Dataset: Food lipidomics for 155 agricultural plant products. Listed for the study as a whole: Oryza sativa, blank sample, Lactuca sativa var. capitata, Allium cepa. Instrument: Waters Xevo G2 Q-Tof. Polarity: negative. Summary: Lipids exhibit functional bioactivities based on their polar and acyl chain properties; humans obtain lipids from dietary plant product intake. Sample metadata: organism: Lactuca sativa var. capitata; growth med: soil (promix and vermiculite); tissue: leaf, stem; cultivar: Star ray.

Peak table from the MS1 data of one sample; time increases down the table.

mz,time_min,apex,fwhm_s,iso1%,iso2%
219.851,0.19,2.2e2,3,-,-
102.950,0.19,1.6e2,8,-,-
132.868,0.19,3.5e2,4,-,-
203.944,0.20,2.0e2,3,-,-
182.955,0.20,1.5e2,2,-,-
137.011,0.21,1.8e2,1,-,-
176.846,0.21,6.3e2,7,-,-
180.840,0.21,5.8e2,3,-,-
136.861,0.21,2.6e2,3,-,-
142.886,0.21,1.6e2,2,-,-
180.925,0.22,5.6e2,3,-,-
182.923,0.23,4.8e2,2,-,-
242.055,0.24,2.7e2,1,-,-
149.050,0.24,2.6e2,3,-,-
387.116,0.24,4.1e2,1,-,-
119.036,0.24,3.4e2,1,-,-
158.983,0.24,3.5e2,1,-,-
109.040,0.24,2.3e2,2,-,-
134.048,0.24,1.6e2,2,-,-
644.164,0.25,2.0e2,2,-,-
175.016,0.25,3.3e2,1,-,-
471.083,0.25,1.7e2,1,-,-
431.196,0.26,3.7e2,1,-,-
342.117,0.26,5.2e2,2,-,-
145.065,0.26,3.3e2,3,-,-
131.033,0.26,2.9e2,3,-,-
583.165,0.26,2.8e2,2,-,-
145.950,0.26,6.1e2,2,-,-
115.008,0.27,2.7e2,2,-,-
243.062,0.27,2.2e2,2,-,-
114.986,0.27,3.0e2,1,-,-
149.040,0.27,2.3e2,2,-,-
296.092,0.27,1.6e2,2,-,-
342.110,0.28,5.0e2,1,-,-
158.984,0.28,3.1e2,2,-,-
219.011,0.28,2.0e2,2,-,-
395.194,0.28,1.6e2,2,-,-
225.065,0.28,4.4e2,4,-,-
259.062,0.28,2.6e2,1,-,-
151.046,0.28,2.4e2,2,-,-
431.191,0.28,2.3e2,3,-,-
101.025,0.29,6.3e2,5,-,-
161.047,0.29,5.8e2,4,-,-
129.978,0.29,2.7e2,2,-,-
111.010,0.29,7.0e2,4,-,-
715.205,0.29,6.1e2,4,65,-
151.063,0.29,3.2e2,1,-,-
144.880,0.29,1.8e2,5,-,-
213.148,0.29,4.6e2,3,-,-
387.121,0.29,1.6e2,3,-,-
144.000,0.30,4.1e2,3,-,-
367.108,0.30,2.6e2,5,-,-
191.022,0.30,2.0e2,3,-,-
309.087,0.31,1.9e2,2,-,-
151.040,0.32,3.8e2,2,-,-
644.166,0.32,3.3e2,3,-,-
341.055,0.32,2.0e2,2,-,-
375.200,0.32,1.8e2,2,-,-
421.206,0.32,4.4e2,6,-,-
179.052,0.32,3.7e2,1,-,-
645.166,0.32,2.2e2,2,-,-
439.104,0.33,2.3e2,2,-,-
295.088,0.33,3.1e2,2,-,-
213.154,0.34,4.6e2,2,-,-
177.023,0.34,1.6e2,3,-,-
137.023,0.34,6.4e2,4,-,-
189.858,0.35,3.5e2,2,-,-
208.982,0.35,2.4e2,2,-,-
447.222,0.35,1.9e2,2,-,-
162.840,0.35,2.1e2,1,-,-
142.884,0.35,1.8e2,4,-,-
440.107,0.35,1.6e2,2,-,-
187.860,0.36,5.3e2,4,-,-
109.045,0.36,3.1e2,2,-,-
141.870,0.36,1.8e2,2,-,-
210.949,0.38,3.4e2,3,-,-
483.189,0.38,1.9e2,2,-,-
180.843,0.38,5.7e2,4,-,-
160.844,0.38,5.6e2,3,-,-
252.991,0.38,1.9e2,4,-,-
322.714,0.38,1.8e2,4,-,-
109.039,0.39,7.0e2,2,-,-
324.708,0.39,2.4e2,3,-,-
189.854,0.39,1.9e2,3,-,-
278.741,0.39,2.6e2,1,-,-
190.925,0.40,5.3e2,2,-,-
141.895,0.40,2.3e2,2,-,-
162.983,0.40,1.8e2,2,-,-
329.234,0.41,6.6e2,3,-,-
166.906,0.41,3.8e2,3,-,-
212.896,0.41,2.4e2,3,-,-
207.918,0.41,1.7e2,2,-,-
280.818,0.41,1.7e2,2,-,-
146.939,0.41,4.2e2,2,-,-
180.840,0.41,5.2e2,2,-,-
278.738,0.41,2.5e2,2,-,-
252.995,0.42,2.8e2,2,-,-
230.770,0.42,2.8e2,2,-,-
168.908,0.42,1.8e2,3,-,-
324.720,0.42,1.7e2,3,-,-
